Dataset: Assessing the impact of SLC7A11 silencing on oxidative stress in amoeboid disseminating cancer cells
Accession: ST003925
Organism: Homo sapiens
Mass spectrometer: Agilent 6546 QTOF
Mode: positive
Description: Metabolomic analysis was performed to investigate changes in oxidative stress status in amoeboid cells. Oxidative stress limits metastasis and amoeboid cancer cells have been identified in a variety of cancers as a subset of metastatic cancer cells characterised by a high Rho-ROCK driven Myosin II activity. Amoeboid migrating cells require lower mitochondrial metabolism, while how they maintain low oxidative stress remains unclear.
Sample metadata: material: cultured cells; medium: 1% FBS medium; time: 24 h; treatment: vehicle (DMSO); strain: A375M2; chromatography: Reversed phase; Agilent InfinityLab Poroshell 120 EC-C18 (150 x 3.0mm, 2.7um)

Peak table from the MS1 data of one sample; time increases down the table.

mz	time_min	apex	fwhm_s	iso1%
385.241	8.04	5.2e3	7	-
690.191	8.05	2.3e4	3	-
477.099	8.05	1.7e4	9	37
653.060	8.05	1.0e4	3	-
823.007	8.05	9.2e3	9	-
669.026	8.05	9.2e3	3	-
320.119	8.05	6.9e3	10	-
844.986	8.05	6.0e3	7	-
153.051	8.05	5.7e3	9	-
112.036	8.05	5.4e3	11	-
1080.174	8.07	1.2e4	18	-
276.130	8.07	8.5e3	6	-
213.534	8.07	8.3e3	10	-
510.172	8.07	7.2e3	4	-
254.147	8.07	5.9e3	4	-
398.097	8.07	5.6e3	19	-
312.048	8.07	5.2e3	18	-
383.189	8.09	2.7e4	8	-
1319.368	8.09	1.4e4	17	-
156.010	8.09	8.0e3	16	-
295.072	8.09	6.8e3	16	-
1188.777	8.09	5.2e3	15	86
199.070	8.10	1.4e4	15	-
239.083	8.10	1.4e4	17	-
126.061	8.10	7.7e3	18	-
259.036	8.10	7.4e3	16	-
433.742	8.10	6.1e3	13	103
433.578	8.10	5.4e3	8	-
102.090	8.12	2.5e4	7	-
1042.229	8.12	1.5e4	17	-
521.332	8.12	6.4e3	7	-
433.609	8.12	5.3e3	15	-
360.199	8.14	2.0e4	6	20
472.087	8.14	1.9e4	19	-
1063.205	8.14	1.8e4	19	-
214.032	8.14	1.2e4	16	-
471.203	8.14	8.6e3	4	-
354.163	8.14	8.1e3	7	-
1042.252	8.14	7.8e3	5	-
1495.332	8.14	7.4e3	17	41
1385.894	8.14	6.6e3	11	-
1065.194	8.14	6.2e3	17	44
1081.174	8.14	6.1e3	17	-
490.157	8.14	5.8e3	12	-
384.193	8.14	5.2e3	7	-
1100.302	8.14	5.2e3	13	88
252.169	8.15	3.3e4	5	-
169.096	8.15	2.0e4	7	-
537.182	8.15	1.3e4	13	28
561.192	8.15	1.0e4	12	34
410.096	8.15	9.9e3	19	-
266.184	8.15	7.8e3	5	-
1404.840	8.15	6.4e3	15	-
268.200	8.15	5.5e3	4	-
433.822	8.15	5.3e3	14	-
433.382	8.17	2.5e4	16	-
277.116	8.17	1.5e4	9	21
259.105	8.17	1.1e4	10	-
329.075	8.17	6.3e3	14	-
433.718	8.17	5.5e3	14	-
1404.346	8.17	5.2e3	13	91
376.114	8.19	2.4e4	16	18
313.083	8.19	2.0e4	16	-
153.064	8.19	9.2e3	16	-
108.043	8.19	8.3e3	18	-
890.244	8.19	8.2e3	17	-
1385.372	8.19	8.1e3	15	123
1308.378	8.19	5.2e3	12	111
127.061	8.20	2.9e4	16	-
1297.891	8.20	1.6e4	10	75
142.031	8.20	1.5e4	17	-
866.324	8.20	1.5e4	11	-
1513.454	8.20	1.3e4	9	145
233.057	8.20	1.1e4	17	-
129.065	8.20	1.1e4	16	-
247.073	8.20	1.0e4	18	-
433.432	8.20	9.7e3	16	40
181.059	8.20	9.4e3	17	-
114.000	8.20	8.8e3	15	-
187.052	8.20	7.7e3	15	-
112.020	8.20	7.2e3	15	-
162.021	8.20	6.2e3	17	-
1524.941	8.20	5.8e3	14	95
188.036	8.20	5.5e3	14	-
433.588	8.20	5.5e3	16	86
433.637	8.20	5.2e3	12	-
230.046	8.22	2.0e4	16	19
160.041	8.22	1.8e4	17	-
340.094	8.22	1.8e4	16	-
258.089	8.22	1.8e4	17	-
768.530	8.22	1.7e4	6	46
267.089	8.22	1.7e4	15	20
128.033	8.22	1.4e4	17	-
433.408	8.22	1.3e4	16	-
433.484	8.22	1.1e4	15	-
433.460	8.22	1.1e4	16	49
185.037	8.22	1.0e4	16	23
433.532	8.22	8.9e3	15	52
1513.483	8.22	8.8e3	4	-
107.059	8.22	8.2e3	17	-
433.508	8.22	7.2e3	15	60
1601.435	8.22	6.8e3	14	110
129.994	8.22	6.6e3	17	-
136.038	8.22	6.3e3	16	-
257.074	8.22	6.0e3	15	-
433.644	8.22	5.4e3	10	-
433.729	8.22	5.2e3	6	-
441.329	8.24	3.2e4	5	27
1336.341	8.24	1.1e4	17	65
231.042	8.24	8.3e3	16	-
213.067	8.24	8.2e3	9	-
1043.227	8.24	7.8e3	17	40
1514.977	8.24	6.7e3	10	-
229.062	8.24	6.1e3	11	-
179.047	8.24	5.9e3	16	-
433.546	8.24	5.4e3	14	79
1041.226	8.25	3.2e4	17	-
1473.354	8.25	1.9e4	17	67
259.072	8.25	1.5e4	16	-
288.082	8.25	1.1e4	14	-
463.189	8.25	1.1e4	6	-
510.172	8.25	9.4e3	5	-
183.057	8.25	8.1e3	10	-
339.200	8.25	7.8e3	4	-
433.445	8.25	7.2e3	11	44
709.938	8.25	7.0e3	8	-
145.060	8.25	5.9e3	15	-
434.074	8.25	5.3e3	9	-
649.052	8.25	5.3e3	7	-
304.073	8.27	1.5e4	4	-
289.073	8.27	1.2e4	17	-
326.076	8.27	8.7e3	19	-
828.084	8.27	8.3e3	7	-
827.925	8.27	7.7e3	8	85
1386.387	8.27	6.3e3	15	87
1321.368	8.27	5.9e3	15	-
1405.344	8.27	5.3e3	15	-
289.064	8.29	2.6e4	17	-
369.210	8.29	2.6e4	8	31
1335.338	8.29	1.6e4	17	-
1511.300	8.29	1.0e4	17	73
129.073	8.29	7.3e3	16	-
433.662	8.29	6.5e3	14	-
102.054	8.29	6.4e3	18	-
709.650	8.29	6.3e3	10	-
710.084	8.29	6.1e3	6	-
1496.333	8.29	5.3e3	17	-
1079.173	8.30	2.4e4	18	-
473.085	8.30	9.1e3	18	-
1064.207	8.30	8.7e3	17	43
709.794	8.30	7.5e3	7	-
724.505	8.30	7.5e3	6	-
342.040	8.30	5.5e3	20	-
353.216	8.30	5.5e3	4	-
521.304	8.32	2.5e4	6	31
362.756	8.32	1.7e4	6	45
197.988	8.32	1.6e4	19	-
631.068	8.32	1.4e4	9	39
536.267	8.32	1.3e4	4	-
909.224	8.32	1.2e4	7	33
458.118	8.32	1.1e4	19	-
476.208	8.32	9.7e3	7	-
438.091	8.32	9.5e3	19	24
1101.150	8.32	9.0e3	5	64
144.064	8.32	7.9e3	9	-
1085.186	8.32	7.4e3	8	-
1117.117	8.32	6.5e3	6	-
725.169	8.32	6.0e3	7	-
141.101	8.32	5.5e3	5	-
1217.188	8.32	5.4e3	17	-
925.190	8.32	5.4e3	18	-
477.098	8.34	2.2e4	7	21
396.257	8.34	2.1e4	8	23
653.059	8.34	1.2e4	5	-
823.006	8.34	1.2e4	6	-
684.991	8.34	9.7e3	6	-
263.097	8.34	7.9e3	6	-
860.953	8.34	6.1e3	7	-
261.088	8.34	5.6e3	4	-
199.106	8.34	5.4e3	8	-
669.024	8.35	1.6e4	5	-
844.985	8.35	8.2e3	5	-
691.008	8.35	7.4e3	3	-
493.065	8.35	7.1e3	4	-
499.080	8.35	6.6e3	5	-
562.177	8.35	5.9e3	12	-
675.039	8.35	5.1e3	6	-
181.095	8.37	1.2e4	19	-
235.117	8.39	2.8e4	9	19
123.116	8.39	2.1e4	16	-
397.303	8.39	1.5e4	5	36
218.888	8.39	1.0e4	23	-
327.153	8.39	9.9e3	7	-
469.360	8.39	9.2e3	5	35
321.149	8.39	7.7e3	9	-
298.094	8.40	3.2e4	5	17
102.090	8.40	3.0e4	10	8
768.530	8.40	1.9e4	6	49
727.658	8.40	1.4e4	7	-
406.782	8.40	1.2e4	8	54
209.126	8.40	1.1e4	16	-
848.765	8.40	1.1e4	7	76
848.591	8.40	1.0e4	7	95
119.034	8.40	8.8e3	6	-
118.946	8.40	6.6e3	16	-
229.152	8.40	6.0e3	8	-
289.083	8.40	5.3e3	18	-
102.925	8.42	2.8e4	17	-
428.826	8.42	1.9e4	18	-
180.928	8.42	1.5e4	18	-
727.801	8.42	1.2e4	7	-
286.174	8.42	1.1e4	12	20
246.933	8.42	9.3e3	18	-
727.515	8.42	9.2e3	6	-
849.099	8.42	8.0e3	7	-
848.600	8.42	6.6e3	6	144
372.868	8.42	6.3e3	27	-
387.059	8.42	5.7e3	7	-
351.909	8.42	5.5e3	12	-
728.227	8.42	5.4e3	5	-
298.868	8.44	1.5e4	17	-
117.930	8.44	1.1e4	16	-
1051.706	8.44	1.1e4	17	56
140.949	8.44	8.9e3	19	-
328.268	8.44	6.2e3	15	-
216.895	8.44	5.2e3	12	-
136.930	8.46	8.9e3	17	-
453.279	8.46	8.1e3	6	-
317.119	8.46	6.7e3	6	-
200.928	8.46	6.3e3	17	-
230.888	8.46	6.1e3	18	-
504.344	8.47	3.4e4	11	-
828.082	8.47	3.0e4	6	92
709.931	8.47	2.8e4	5	-
116.940	8.47	2.8e4	17	-
710.074	8.47	2.5e4	6	-
827.916	8.47	2.4e4	6	134
709.788	8.47	2.0e4	5	-
724.505	8.47	1.6e4	5	59
993.498	8.47	1.6e4	5	-
578.361	8.47	1.3e4	8	51
993.693	8.47	1.2e4	6	-
709.643	8.47	7.1e3	6	59
857.405	8.47	6.8e3	5	-
994.095	8.47	6.5e3	4	-
993.290	8.47	6.4e3	9	-
857.576	8.47	5.8e3	5	-
158.968	8.47	5.3e3	16	-
710.216	8.49	1.8e4	7	-
198.939	8.49	1.7e4	19	21
710.360	8.49	1.4e4	5	-
993.300	8.49	1.1e4	6	-
295.091	8.49	9.9e3	7	-
397.215	8.49	8.4e3	6	-
993.899	8.49	7.4e3	6	-
541.343	8.49	6.7e3	6	-
745.663	8.49	6.1e3	6	-
376.891	8.49	5.6e3	18	-
239.965	8.49	5.4e3	18	-
410.816	8.49	5.3e3	17	-
306.188	8.49	5.3e3	5	-
209.090	8.51	3.2e4	19	17
214.926	8.51	1.4e4	18	-
469.005	8.51	1.3e4	17	-
275.108	8.51	1.2e4	11	-
565.311	8.51	1.2e4	7	42
335.240	8.51	1.1e4	5	-
218.938	8.51	9.6e3	19	-
109.942	8.51	7.8e3	17	-
218.909	8.51	5.4e3	17	-
710.492	8.51	5.3e3	5	-
434.777	8.52	3.2e4	5	45
144.101	8.52	1.9e4	11	-
293.042	8.52	1.5e4	16	24
438.267	8.52	1.1e4	5	-
282.890	8.52	7.1e3	16	-
156.064	8.52	6.9e3	21	-
460.250	8.52	6.0e3	5	-
102.942	8.52	5.9e3	17	-
745.525	8.52	5.9e3	8	-
490.985	8.52	5.9e3	16	-
129.137	8.52	5.8e3	13	-
302.889	8.52	5.7e3	18	-
869.763	8.52	5.3e3	7	-
868.546	8.54	3.2e4	6	59
255.095	8.54	2.1e4	18	17
249.155	8.54	2.1e4	5	-
351.241	8.54	1.8e4	14	78
566.841	8.54	7.3e3	15	-
227.174	8.54	7.2e3	4	-
869.598	8.54	5.9e3	5	83
869.440	8.54	5.9e3	4	97
745.379	8.54	5.2e3	6	-
667.945	8.56	3.1e4	6	74
445.633	8.56	2.0e4	6	92
237.082	8.56	1.0e4	4	-
334.724	8.56	7.2e3	6	-
126.935	8.56	7.0e3	16	-
407.282	8.56	7.0e3	6	-
113.070	8.56	6.8e3	5	-
504.846	8.57	1.9e4	11	45
295.126	8.57	1.5e4	5	-
202.105	8.57	1.5e4	16	-
727.937	8.57	1.3e4	6	-
336.565	8.57	1.0e4	6	66
548.369	8.57	9.4e3	9	79
728.081	8.57	8.9e3	8	-
193.137	8.57	8.7e3	5	-
152.069	8.57	8.0e3	4	-
1018.907	8.57	6.7e3	8	-
286.199	8.57	5.7e3	5	-
848.924	8.59	1.6e4	7	57
618.194	8.59	1.6e4	4	-
848.758	8.59	1.3e4	6	125
727.794	8.59	1.3e4	6	-
859.241	8.59	1.2e4	4	-
912.573	8.59	1.1e4	5	56
829.749	8.59	1.0e4	6	101
992.899	8.59	9.8e3	5	-
852.748	8.59	9.8e3	4	175
1007.680	8.59	9.1e3	5	69
992.501	8.59	7.8e3	4	-
1018.301	8.59	7.8e3	4	-
1151.721	8.59	7.3e3	4	-
711.357	8.59	6.8e3	4	-
728.225	8.59	6.3e3	4	-
1018.703	8.59	6.0e3	7	-
852.583	8.59	5.7e3	7	-
857.074	8.59	5.4e3	6	-
987.905	8.61	3.3e4	5	35
823.255	8.61	2.8e4	4	-
705.792	8.61	2.7e4	4	35
824.257	8.61	2.5e4	5	-
706.651	8.61	2.4e4	4	-
618.071	8.61	2.1e4	4	-
617.946	8.61	1.9e4	4	-
988.707	8.61	1.9e4	5	-
617.820	8.61	1.7e4	4	68
852.918	8.61	1.6e4	5	-
1023.298	8.61	1.4e4	4	-
1234.880	8.61	1.3e4	5	32
1023.501	8.61	1.2e4	5	-
849.257	8.61	1.2e4	7	-
829.914	8.61	1.1e4	5	97
853.251	8.61	1.1e4	4	-
992.702	8.61	1.0e4	4	-
1023.102	8.61	1.0e4	5	-
711.500	8.61	1.0e4	5	-
995.696	8.61	9.5e3	5	-
995.895	8.61	9.3e3	5	-
1023.699	8.61	8.8e3	5	-
1234.631	8.61	8.8e3	5	130
1334.880	8.61	8.4e3	6	79
1031.088	8.61	8.3e3	4	-
824.592	8.61	8.2e3	6	-
859.075	8.61	8.2e3	4	121
849.589	8.61	8.0e3	6	-
1022.898	8.61	7.7e3	6	78
1018.712	8.61	6.7e3	5	-
1027.696	8.61	6.6e3	4	-
992.299	8.61	6.3e3	6	-
1030.891	8.61	6.2e3	5	-
643.377	8.61	5.7e3	5	-
987.704	8.62	1.6e4	5	-
1018.507	8.62	6.7e3	8	-
849.421	8.62	6.7e3	7	-
996.093	8.62	5.7e3	5	-
455.940	8.64	7.4e3	16	-
377.994	8.66	1.8e4	13	28
450.115	8.66	1.3e4	7	-
124.060	8.66	1.2e4	13	-
246.024	8.66	1.1e4	13	-
138.021	8.66	8.8e3	14	-
409.939	8.66	7.9e3	14	-
167.995	8.66	7.8e3	11	-
110.974	8.66	5.8e3	17	-
264.896	8.66	5.1e3	17	-
276.019	8.67	2.2e4	12	-
412.859	8.67	2.0e4	65	-
242.915	8.67	1.9e4	14	-
299.059	8.67	1.6e4	6	-
152.037	8.67	1.6e4	12	-
198.059	8.67	1.4e4	13	-
613.013	8.67	1.4e4	13	-
383.127	8.67	1.3e4	13	-
461.958	8.67	1.3e4	12	-
258.004	8.67	1.3e4	13	-
396.894	8.67	1.0e4	16	-
310.018	8.67	9.1e3	13	-
353.099	8.67	8.5e3	12	-
136.006	8.67	7.4e3	13	-
399.987	8.67	7.1e3	11	-
588.821	8.67	6.8e3	59	-
764.951	8.67	6.6e3	9	-
613.896	8.67	6.5e3	13	-
440.859	8.67	6.2e3	19	-
128.983	8.67	5.5e3	10	-
164.000	8.69	2.7e4	12	-
337.134	8.69	2.4e4	9	22
150.039	8.69	1.5e4	13	-
